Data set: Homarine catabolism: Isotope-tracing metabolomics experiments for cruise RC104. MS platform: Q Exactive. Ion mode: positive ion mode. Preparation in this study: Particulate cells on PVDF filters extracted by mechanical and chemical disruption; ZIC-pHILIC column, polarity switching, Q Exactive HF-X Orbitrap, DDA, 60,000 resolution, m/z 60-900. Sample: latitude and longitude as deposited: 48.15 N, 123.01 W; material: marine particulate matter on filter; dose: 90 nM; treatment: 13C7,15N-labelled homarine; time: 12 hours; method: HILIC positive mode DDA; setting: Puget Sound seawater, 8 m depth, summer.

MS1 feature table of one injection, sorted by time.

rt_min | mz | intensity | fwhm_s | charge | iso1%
14.26 | 219.047 | 9.6e3 | 66 | - | -
14.26 | 199.169 | 9.4e3 | 21 | - | -
14.26 | 289.958 | 8.4e3 | 11 | - | -
14.26 | 324.968 | 8.2e3 | 7 | - | -
14.26 | 188.923 | 8.0e3 | 15 | - | -
14.26 | 165.051 | 7.6e3 | 17 | - | -
14.29 | 115.060 | 1.7e4 | 6 | - | -
14.29 | 89.071 | 1.1e4 | 45 | - | -
14.29 | 319.115 | 1.0e4 | 14 | - | -
14.29 | 113.071 | 8.4e3 | 90 | - | -
14.31 | 123.015 | 9.5e3 | 79 | - | -
14.31 | 492.323 | 7.2e3 | 13 | - | -
14.31 | 145.985 | 6.9e3 | 14 | - | -
14.34 | 164.612 | 8.2e3 | 13 | - | -
14.36 | 282.969 | 2.9e4 | 6 | - | -
14.36 | 226.977 | 1.1e4 | 9 | - | -
14.36 | 65.027 | 8.0e3 | 13 | - | -
14.36 | 199.189 | 8.0e3 | 13 | - | -
14.38 | 286.001 | 1.4e4 | 15 | - | -
14.38 | 468.904 | 9.6e3 | 8 | - | -
14.38 | 101.079 | 8.6e3 | 26 | - | -
14.41 | 270.148 | 2.8e4 | 4 | - | -
14.41 | 115.059 | 2.1e4 | 18 | - | -
14.41 | 493.957 | 9.6e3 | 15 | - | -
14.41 | 128.071 | 8.2e3 | 20 | - | -
14.46 | 281.920 | 1.4e4 | 46 | - | -
14.46 | 136.971 | 1.1e4 | 58 | - | -
14.46 | 179.064 | 8.9e3 | 11 | - | -
14.48 | 322.946 | 2.9e4 | 46 | - | -
14.48 | 134.118 | 1.6e4 | 68 | - | -
14.48 | 625.839 | 1.6e4 | 35 | - | -
14.48 | 142.938 | 1.3e4 | 30 | - | -
14.48 | 166.073 | 7.7e3 | 9 | - | -
14.48 | 226.180 | 7.5e3 | 13 | - | -
14.48 | 203.994 | 7.3e3 | 7 | - | -
14.48 | 208.170 | 7.0e3 | 7 | - | -
14.50 | 338.924 | 7.3e3 | 9 | - | -
14.53 | 482.964 | 3.3e4 | 20 | - | -
14.53 | 436.878 | 1.9e4 | 39 | - | -
14.53 | 180.073 | 1.8e4 | 31 | - | -
14.53 | 472.877 | 1.4e4 | 16 | - | -
14.53 | 234.185 | 1.3e4 | 39 | - | -
14.53 | 115.095 | 7.9e3 | 18 | - | -
14.54 | 277.199 | 3.7e4 | 561 | - | -
14.54 | 510.846 | 2.8e4 | 31 | - | -
14.54 | 179.010 | 2.2e4 | 21 | - | -
14.54 | 551.872 | 1.5e4 | 25 | - | -
14.54 | 184.073 | 1.4e4 | 25 | - | -
14.54 | 585.862 | 1.3e4 | 32 | - | -
14.54 | 256.263 | 1.3e4 | 70 | - | -
14.54 | 264.032 | 1.1e4 | 29 | - | -
14.54 | 368.913 | 8.7e3 | 14 | - | -
14.56 | 345.988 | 3.0e4 | 15 | - | -
14.56 | 222.011 | 2.1e4 | 28 | - | -
14.56 | 123.049 | 1.9e4 | 6 | - | -
14.56 | 278.011 | 1.8e4 | 22 | - | -
14.56 | 369.954 | 1.3e4 | 17 | - | -
14.56 | 254.973 | 1.2e4 | 15 | - | -
14.56 | 178.997 | 9.5e3 | 22 | - | -
14.56 | 469.927 | 8.1e3 | 8 | - | -
14.56 | 626.888 | 7.8e3 | 14 | - | -
14.58 | 597.958 | 3.9e4 | 14 | - | -
14.58 | 469.918 | 3.6e4 | 15 | - | -
14.58 | 496.865 | 3.1e4 | 28 | - | -
14.58 | 422.898 | 3.0e4 | 32 | - | -
14.58 | 448.899 | 2.5e4 | 15 | - | -
14.58 | 386.931 | 2.2e4 | 43 | - | -
14.58 | 335.964 | 2.1e4 | 24 | - | -
14.58 | 495.869 | 2.0e4 | 36 | - | -
14.58 | 596.994 | 1.9e4 | 11 | - | -
14.58 | 336.001 | 1.8e4 | 18 | - | -
14.58 | 232.999 | 1.6e4 | 13 | - | -
14.58 | 464.876 | 1.5e4 | 15 | - | -
14.58 | 416.079 | 1.5e4 | 32 | - | -
14.58 | 268.951 | 1.1e4 | 15 | - | -
14.58 | 99.056 | 1.1e4 | 52 | - | -
14.58 | 231.994 | 9.5e3 | 10 | - | -
14.58 | 827.946 | 8.4e3 | 17 | - | -
14.58 | 295.988 | 8.0e3 | 18 | - | -
14.58 | 391.046 | 7.9e3 | 10 | - | -
14.58 | 195.122 | 6.8e3 | 13 | - | -
14.61 | 364.014 | 3.4e4 | 13 | - | -
14.61 | 765.494 | 3.2e4 | 13 | - | -
14.61 | 249.018 | 2.9e4 | 11 | - | -
14.61 | 365.019 | 2.8e4 | 13 | - | -
14.61 | 766.493 | 2.6e4 | 13 | 1 | 52
14.61 | 699.906 | 2.1e4 | 17 | - | -
14.61 | 584.911 | 2.0e4 | 14 | - | -
14.61 | 280.957 | 1.9e4 | 24 | - | -
14.61 | 409.931 | 1.9e4 | 20 | - | -
14.61 | 881.486 | 1.9e4 | 14 | - | -
14.61 | 385.935 | 1.7e4 | 41 | - | -
14.61 | 91.055 | 1.5e4 | 21 | - | -
14.61 | 577.972 | 1.4e4 | 13 | - | -
14.61 | 699.806 | 1.4e4 | 21 | - | -
14.61 | 239.018 | 1.3e4 | 25 | - | -
14.61 | 343.295 | 1.2e4 | 42 | - | -
14.61 | 462.978 | 1.2e4 | 9 | - | -
14.61 | 263.035 | 1.2e4 | 16 | - | -
14.61 | 690.969 | 1.2e4 | 10 | - | -
14.61 | 205.994 | 1.1e4 | 32 | - | -
14.61 | 198.128 | 8.6e3 | 29 | - | -
14.61 | 486.858 | 8.2e3 | 10 | - | -
14.61 | 297.897 | 8.1e3 | 33 | - | -
14.61 | 463.924 | 8.0e3 | 11 | - | -
14.61 | 370.902 | 7.6e3 | 11 | - | -
14.61 | 512.842 | 7.5e3 | 15 | - | -
14.63 | 276.053 | 2.9e4 | 15 | - | -
14.63 | 235.950 | 2.9e4 | 22 | - | -
14.63 | 713.886 | 2.1e4 | 18 | - | -
14.63 | 363.960 | 2.1e4 | 46 | - | -
14.63 | 195.959 | 1.8e4 | 29 | - | -
14.63 | 231.994 | 1.6e4 | 5 | - | -
14.63 | 111.541 | 1.5e4 | 15 | - | -
14.63 | 700.855 | 1.5e4 | 32 | - | -
14.63 | 279.961 | 1.4e4 | 24 | - | -
14.63 | 104.049 | 1.1e4 | 9 | - | -
14.63 | 101.035 | 1.0e4 | 84 | - | -
14.63 | 187.126 | 9.3e3 | 62 | - | -
14.63 | 160.023 | 9.1e3 | 72 | - | -
14.63 | 252.013 | 8.2e3 | 13 | - | -
14.63 | 817.947 | 7.8e3 | 16 | - | -
14.63 | 293.941 | 6.7e3 | 8 | - | -
14.65 | 598.892 | 3.3e4 | 17 | - | -
14.65 | 177.948 | 2.9e4 | 29 | - | -
14.65 | 650.500 | 2.4e4 | 12 | 1 | 59
14.65 | 395.951 | 2.2e4 | 18 | - | -
14.65 | 400.911 | 2.1e4 | 43 | - | -
14.65 | 115.060 | 1.7e4 | 41 | - | -
14.65 | 263.994 | 1.7e4 | 25 | - | -
14.65 | 461.927 | 1.6e4 | 25 | - | -
14.65 | 222.967 | 1.5e4 | 29 | - | -
14.65 | 296.934 | 1.4e4 | 22 | - | -
14.65 | 340.944 | 1.3e4 | 31 | - | -
14.65 | 106.053 | 1.3e4 | 15 | - | -
14.65 | 251.915 | 1.3e4 | 21 | - | -
14.65 | 409.968 | 1.2e4 | 21 | - | -
14.65 | 91.543 | 1.1e4 | 38 | - | -
14.65 | 206.990 | 1.1e4 | 22 | - | -
14.65 | 354.925 | 1.1e4 | 15 | - | -
14.65 | 88.113 | 1.1e4 | 121 | - | -
14.65 | 482.001 | 1.0e4 | 9 | - | -
14.65 | 222.987 | 9.8e3 | 18 | - | -
14.65 | 584.813 | 7.8e3 | 22 | - | -
14.67 | 826.884 | 3.2e4 | 13 | - | -
14.67 | 310.952 | 3.1e4 | 18 | - | -
14.67 | 394.954 | 2.9e4 | 18 | - | -
14.67 | 179.981 | 2.5e4 | 27 | - | -
14.67 | 712.952 | 2.4e4 | 20 | - | -
14.67 | 880.487 | 2.4e4 | 20 | - | -
14.67 | 583.915 | 2.2e4 | 17 | - | -
14.67 | 105.045 | 1.9e4 | 8 | - | -
14.67 | 814.900 | 1.8e4 | 15 | - | -
14.67 | 61.048 | 1.7e4 | 23 | - | -
14.67 | 513.892 | 1.6e4 | 25 | - | -
14.67 | 134.032 | 1.5e4 | 14 | - | -
14.67 | 247.020 | 1.5e4 | 25 | - | -
14.67 | 199.169 | 1.2e4 | 30 | - | -
14.67 | 134.096 | 9.3e3 | 13 | - | -
14.67 | 320.987 | 8.8e3 | 13 | - | -
14.67 | 334.972 | 8.7e3 | 9 | - | -
14.67 | 536.165 | 7.8e3 | 5 | - | -
14.69 | 421.902 | 2.1e4 | 32 | - | -
14.69 | 609.862 | 2.0e4 | 18 | - | -
14.69 | 153.957 | 1.2e4 | 20 | - | -
14.69 | 611.858 | 9.9e3 | 12 | - | -
14.69 | 270.975 | 7.7e3 | 12 | - | -
14.72 | 396.914 | 3.6e4 | 39 | - | -
14.72 | 220.023 | 3.3e4 | 22 | - | -
14.72 | 99.531 | 2.1e4 | 48 | - | -
14.72 | 74.033 | 1.1e4 | 12 | - | -
14.72 | 716.833 | 9.3e3 | 25 | - | -
14.72 | 235.938 | 9.1e3 | 15 | - | -
14.72 | 162.971 | 7.7e3 | 13 | - | -
14.72 | 103.551 | 7.2e3 | 13 | - | -
14.72 | 129.102 | 6.6e3 | 10 | - | -
14.74 | 511.895 | 3.0e4 | 36 | 1 | 38
14.74 | 700.869 | 1.5e4 | 24 | - | -
14.74 | 398.910 | 1.5e4 | 22 | - | -
14.74 | 266.977 | 1.1e4 | 24 | - | -
14.74 | 208.170 | 1.1e4 | 34 | - | -
14.76 | 102.536 | 1.9e4 | 83 | - | -
14.76 | 486.858 | 1.0e4 | 18 | - | -
14.76 | 179.064 | 8.2e3 | 42 | - | -
14.78 | 91.030 | 3.8e4 | 155 | - | -
14.78 | 392.287 | 1.5e4 | 31 | - | -
14.78 | 98.985 | 1.2e4 | 42 | - | -
14.78 | 158.154 | 1.1e4 | 28 | - | -
14.78 | 493.957 | 8.9e3 | 18 | - | -
14.81 | 162.128 | 9.3e3 | 36 | - | -
14.81 | 683.829 | 8.7e3 | 10 | - | -
14.83 | 182.033 | 2.5e4 | 12 | - | -
14.83 | 274.274 | 1.0e4 | 15 | - | -
14.83 | 113.071 | 8.0e3 | 69 | - | -
14.83 | 355.368 | 7.0e3 | 8 | - | -
14.85 | 585.875 | 1.9e4 | 14 | - | -
14.85 | 186.185 | 1.4e4 | 31 | - | -
14.85 | 343.971 | 9.8e3 | 33 | - | -
14.85 | 89.060 | 8.6e3 | 62 | - | -
14.88 | 472.877 | 1.1e4 | 14 | - | -
14.88 | 181.163 | 7.8e3 | 14 | - | -
14.90 | 105.074 | 9.3e3 | 144 | - | -
14.90 | 244.974 | 9.2e3 | 36 | - | -
14.90 | 162.984 | 7.3e3 | 21 | - | -
14.92 | 202.085 | 1.9e4 | 7 | - | -
14.92 | 179.054 | 1.1e4 | 31 | - | -
14.92 | 520.355 | 9.2e3 | 8 | - | -
14.92 | 184.074 | 8.4e3 | 12 | - | -
14.92 | 88.088 | 8.0e3 | 18 | - | -
14.92 | 365.957 | 7.8e3 | 11 | - | -
14.92 | 117.066 | 7.3e3 | 30 | - | -
14.92 | 229.072 | 6.6e3 | 14 | - | -
14.92 | 150.027 | 6.5e3 | 35 | - | -
14.94 | 270.148 | 3.1e4 | 8 | - | -
14.94 | 189.090 | 3.0e4 | 10 | - | -
14.94 | 516.850 | 1.1e4 | 11 | - | -
14.94 | 338.924 | 9.1e3 | 21 | - | -
14.94 | 398.910 | 8.9e3 | 7 | - | -
14.97 | 257.153 | 1.5e4 | 18 | - | -
14.97 | 273.653 | 9.4e3 | 22 | - | -
14.97 | 125.047 | 7.6e3 | 12 | - | -
14.97 | 499.824 | 7.2e3 | 12 | - | -
14.99 | 258.954 | 2.7e4 | 54 | - | -
14.99 | 243.207 | 7.9e3 | 67 | - | -
14.99 | 322.933 | 7.2e3 | 11 | - | -
15.01 | 349.968 | 2.2e4 | 19 | - | -
15.01 | 240.956 | 1.8e4 | 50 | - | -
15.01 | 442.883 | 1.4e4 | 14 | - | -
15.01 | 286.967 | 9.3e3 | 19 | - | -
15.01 | 151.096 | 7.6e3 | 13 | - | -
15.01 | 484.881 | 7.1e3 | 11 | - | -
15.04 | 379.938 | 1.7e4 | 43 | - | -
15.04 | 364.945 | 1.6e4 | 40 | - | -
15.04 | 260.987 | 1.4e4 | 58 | - | -
15.04 | 384.403 | 7.9e3 | 54 | - | -
15.06 | 350.964 | 2.3e4 | 37 | - | -
15.06 | 257.920 | 1.8e4 | 20 | - | -
15.06 | 344.915 | 1.6e4 | 8 | - | -
15.06 | 468.904 | 1.5e4 | 18 | - | -
15.06 | 142.048 | 1.3e4 | 8 | - | -
15.06 | 167.106 | 6.5e3 | 14 | - | -
15.08 | 167.061 | 1.2e4 | 98 | - | -
15.08 | 284.967 | 1.0e4 | 54 | - | -
15.11 | 242.977 | 2.6e4 | 60 | - | -
15.11 | 241.943 | 1.3e4 | 29 | - | -
15.11 | 341.994 | 1.2e4 | 21 | - | -
15.11 | 406.916 | 1.2e4 | 14 | - | -
15.11 | 112.051 | 7.4e3 | 29 | - | -
15.11 | 432.936 | 7.3e3 | 14 | - | -
15.13 | 286.001 | 1.7e4 | 33 | - | -
15.13 | 123.394 | 1.4e4 | 51 | - | -
15.13 | 122.688 | 1.4e4 | 48 | - | -
15.13 | 304.977 | 1.2e4 | 68 | - | -
15.13 | 294.664 | 1.1e4 | 21 | - | -
15.13 | 274.932 | 8.5e3 | 14 | - | -
15.13 | 103.087 | 8.4e3 | 24 | - | -
15.13 | 578.906 | 8.3e3 | 15 | - | -
15.13 | 164.612 | 8.2e3 | 8 | - | -
15.13 | 163.524 | 8.2e3 | 44 | - | -
15.13 | 167.013 | 7.3e3 | 14 | - | -
15.15 | 298.947 | 1.8e4 | 25 | - | -
15.15 | 118.123 | 7.5e3 | 7 | - | -
15.15 | 436.342 | 7.5e3 | 51 | - | -
15.15 | 240.953 | 6.7e3 | 10 | - | -
15.18 | 282.969 | 3.7e4 | 43 | 1 | 28
15.18 | 473.963 | 2.3e4 | 20 | 1 | 36
15.18 | 327.993 | 1.1e4 | 63 | - | -
15.18 | 358.201 | 7.6e3 | 25 | - | -
15.20 | 223.945 | 1.4e4 | 35 | - | -
15.20 | 172.152 | 1.3e4 | 79 | - | -
15.20 | 99.056 | 8.7e3 | 37 | - | -
15.22 | 99.971 | 8.8e3 | 22 | - | -
15.22 | 193.133 | 7.6e3 | 12 | - | -
15.22 | 168.025 | 6.6e3 | 24 | - | -
15.24 | 215.089 | 2.8e4 | 43 | - | -
15.24 | 357.971 | 1.6e4 | 28 | - | -
15.24 | 96.045 | 9.6e3 | 17 | - | -
15.24 | 182.034 | 9.2e3 | 11 | - | -
15.24 | 142.123 | 8.8e3 | 26 | - | -
15.24 | 153.051 | 8.8e3 | 10 | - | -
15.24 | 117.102 | 8.7e3 | 7 | - | -
15.24 | 74.033 | 8.5e3 | 26 | - | -
15.27 | 98.072 | 2.2e4 | 7 | - | -
15.27 | 195.025 | 2.1e4 | 48 | - | -
15.27 | 137.056 | 8.8e3 | 26 | - | -
15.27 | 198.128 | 8.6e3 | 33 | - | -
15.27 | 187.126 | 8.5e3 | 110 | - | -
15.27 | 142.004 | 7.8e3 | 56 | - | -
15.27 | 112.087 | 6.6e3 | 24 | - | -
15.29 | 142.048 | 1.5e4 | 22 | - | -
15.29 | 319.115 | 1.1e4 | 18 | - | -
15.29 | 450.947 | 9.5e3 | 24 | - | -
15.29 | 181.163 | 8.3e3 | 14 | - | -
15.29 | 143.004 | 6.8e3 | 7 | - | -
15.29 | 232.114 | 6.8e3 | 25 | - | -
15.32 | 167.043 | 1.2e4 | 181 | - | -
15.32 | 158.986 | 1.1e4 | 88 | - | -
15.32 | 164.612 | 7.8e3 | 18 | - | -
15.32 | 340.960 | 7.7e3 | 43 | - | -
15.32 | 169.047 | 7.4e3 | 27 | - | -
15.32 | 147.008 | 6.9e3 | 21 | - | -
15.32 | 213.281 | 6.9e3 | 25 | - | -
15.32 | 209.052 | 6.8e3 | 15 | - | -
15.32 | 214.902 | 6.7e3 | 13 | - | -
15.32 | 229.199 | 6.6e3 | 39 | - | -
15.34 | 261.143 | 1.8e4 | 29 | - | -
15.34 | 359.138 | 9.9e3 | 57 | - | -
15.34 | 159.061 | 9.3e3 | 44 | - | -
15.34 | 88.022 | 7.3e3 | 17 | - | -
15.36 | 272.142 | 1.9e4 | 54 | - | -
15.36 | 281.935 | 1.1e4 | 35 | - | -
15.36 | 184.037 | 8.5e3 | 14 | - | -
15.36 | 178.123 | 8.4e3 | 51 | - | -
15.36 | 196.975 | 7.8e3 | 23 | - | -
15.38 | 83.536 | 2.2e4 | 13 | - | -
15.38 | 141.006 | 1.6e4 | 54 | - | -
15.38 | 324.216 | 9.0e3 | 15 | - | -
15.38 | 375.116 | 8.9e3 | 28 | - | -
15.38 | 165.051 | 7.7e3 | 26 | - | -
15.38 | 88.088 | 6.5e3 | 22 | - | -
15.41 | 141.022 | 8.2e3 | 8 | - | -
15.41 | 62.982 | 6.7e3 | 10 | - | -
15.43 | 115.095 | 8.0e3 | 21 | - | -
15.43 | 324.967 | 7.2e3 | 14 | - | -
15.45 | 123.065 | 9.8e3 | 74 | - | -
15.45 | 153.050 | 8.3e3 | 12 | - | -
15.45 | 414.945 | 7.6e3 | 13 | - | -
15.48 | 162.128 | 1.0e4 | 46 | - | -
15.48 | 558.917 | 7.6e3 | 26 | - | -
15.48 | 99.092 | 7.4e3 | 29 | - | -
15.50 | 156.983 | 2.3e4 | 56 | - | -
15.50 | 319.114 | 1.1e4 | 19 | - | -
15.50 | 123.016 | 1.0e4 | 36 | - | -
15.52 | 126.035 | 1.4e4 | 54 | - | -
15.52 | 224.987 | 7.4e3 | 22 | - | -
15.52 | 138.969 | 7.2e3 | 21 | - | -
15.52 | 133.063 | 6.8e3 | 10 | - | -
15.52 | 199.189 | 6.7e3 | 21 | - | -
15.55 | 254.965 | 9.7e3 | 21 | - | -
15.55 | 315.003 | 9.3e3 | 71 | - | -
15.55 | 426.948 | 7.0e3 | 10 | - | -
15.57 | 83.039 | 1.0e4 | 21 | - | -
15.57 | 120.033 | 9.6e3 | 29 | - | -
15.59 | 123.015 | 1.1e4 | 109 | - | -
15.59 | 106.038 | 9.1e3 | 85 | - | -
15.59 | 475.960 | 8.0e3 | 11 | - | -
15.59 | 163.075 | 7.8e3 | 11 | - | -
15.59 | 134.096 | 7.2e3 | 19 | - | -
15.61 | 308.091 | 1.3e4 | 19 | - | -
15.61 | 142.048 | 1.2e4 | 8 | - | -
15.61 | 201.001 | 1.0e4 | 197 | - | -
15.61 | 176.025 | 8.5e3 | 8 | - | -
15.61 | 193.133 | 7.6e3 | 7 | - | -
15.64 | 198.009 | 3.8e4 | 18 | - | -
15.66 | 344.955 | 7.6e3 | 14 | - | -
15.66 | 117.066 | 6.6e3 | 27 | - | -
15.68 | 503.911 | 1.1e4 | 64 | - | -
15.68 | 188.923 | 8.6e3 | 91 | - | -
15.68 | 259.008 | 7.4e3 | 8 | - | -
15.68 | 158.096 | 6.5e3 | 14 | - | -
15.71 | 183.035 | 9.4e3 | 23 | - | -
15.71 | 141.022 | 7.4e3 | 18 | - | -
15.73 | 104.908 | 1.0e4 | 49 | - | -
15.73 | 286.985 | 7.6e3 | 7 | - | -
15.73 | 191.957 | 7.5e3 | 7 | - | -
15.73 | 140.017 | 7.0e3 | 13 | - | -
15.75 | 203.006 | 6.9e3 | 18 | - | -
15.78 | 115.060 | 1.1e4 | 49 | - | -
15.78 | 324.968 | 8.6e3 | 20 | - | -
15.78 | 75.094 | 7.7e3 | 49 | - | -
15.78 | 315.998 | 7.2e3 | 7 | - | -
15.80 | 426.948 | 7.6e3 | 8 | - | -
15.80 | 536.165 | 6.6e3 | 49 | - | -
15.82 | 167.013 | 9.3e3 | 159 | - | -
15.82 | 95.019 | 7.7e3 | 11 | - | -
15.82 | 290.269 | 7.3e3 | 27 | - | -
15.82 | 163.075 | 7.1e3 | 54 | - | -
15.82 | 256.976 | 7.0e3 | 31 | - | -
15.85 | 123.394 | 1.1e4 | 13 | - | -
15.85 | 153.051 | 9.7e3 | 28 | - | -
15.85 | 242.996 | 8.0e3 | 34 | - | -
15.85 | 178.082 | 6.8e3 | 24 | - | -
15.87 | 222.952 | 7.8e3 | 17 | - | -
15.87 | 142.123 | 7.4e3 | 27 | - | -
15.87 | 179.064 | 7.2e3 | 22 | - | -
15.89 | 74.033 | 7.8e3 | 29 | - | -
15.89 | 117.114 | 6.6e3 | 9 | - | -
15.92 | 112.051 | 8.8e3 | 59 | - | -
15.92 | 345.916 | 8.7e3 | 27 | - | -
15.92 | 73.078 | 6.6e3 | 29 | - | -
15.94 | 123.056 | 8.2e3 | 20 | - | -
15.94 | 336.326 | 7.0e3 | 16 | - | -
15.97 | 101.035 | 8.0e3 | 60 | - | -
16.01 | 543.941 | 1.0e4 | 23 | - | -
16.01 | 83.018 | 9.8e3 | 84 | - | -
16.01 | 647.883 | 9.2e3 | 35 | - | -
16.04 | 240.985 | 9.7e3 | 35 | - | -
16.04 | 324.217 | 8.2e3 | 17 | - | -
16.04 | 243.016 | 6.8e3 | 37 | - | -
16.06 | 142.048 | 1.5e4 | 15 | - | -
